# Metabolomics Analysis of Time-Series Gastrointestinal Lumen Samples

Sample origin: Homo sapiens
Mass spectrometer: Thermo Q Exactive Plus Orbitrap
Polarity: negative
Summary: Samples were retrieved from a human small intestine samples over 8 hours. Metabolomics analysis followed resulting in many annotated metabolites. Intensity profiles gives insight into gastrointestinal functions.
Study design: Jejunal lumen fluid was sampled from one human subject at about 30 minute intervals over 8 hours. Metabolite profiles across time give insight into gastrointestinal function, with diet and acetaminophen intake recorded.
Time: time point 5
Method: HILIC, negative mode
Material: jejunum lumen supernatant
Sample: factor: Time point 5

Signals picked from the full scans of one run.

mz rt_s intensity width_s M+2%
270.206 80 2.0e5 2 -
443.642 80 1.8e5 3 -
243.159 80 1.4e5 2 -
238.931 80 1.3e5 2 -
245.803 80 1.2e5 2 -
254.980 81 5.6e5 2 -
94.028 81 1.2e5 2 -
170.974 81 1.2e5 1 -
224.802 81 4.4e5 4 -
101.023 81 3.3e5 1 -
226.800 81 3.0e5 4 -
204.980 81 2.8e5 2 -
127.002 81 2.7e5 2 -
154.013 82 4.0e5 2 -
134.893 82 2.9e5 2 -
171.065 82 2.4e5 3 -
169.832 82 2.2e5 2 -
167.835 82 1.5e5 2 -
115.013 82 1.1e5 2 -
153.867 82 1.1e5 2 -
242.975 82 6.6e5 2 -
160.934 82 1.4e5 2 -
225.011 82 1.4e5 2 -
314.012 82 1.0e5 2 -
283.109 83 5.3e5 2 -
289.019 83 5.2e5 4 17
77.791 83 4.0e5 2 -
206.995 83 3.2e5 2 -
227.055 83 3.1e5 3 -
183.011 83 2.9e5 3 -
256.190 83 2.5e5 2 -
379.154 83 2.2e5 2 -
77.793 83 2.1e5 2 -
249.006 83 2.0e5 2 -
229.143 83 1.9e5 2 -
464.300 83 1.6e5 2 -
319.011 83 9.9e4 2 -
331.048 83 9.0e4 2 -
61.987 83 7.5e5 2 -
227.091 83 4.2e5 2 -
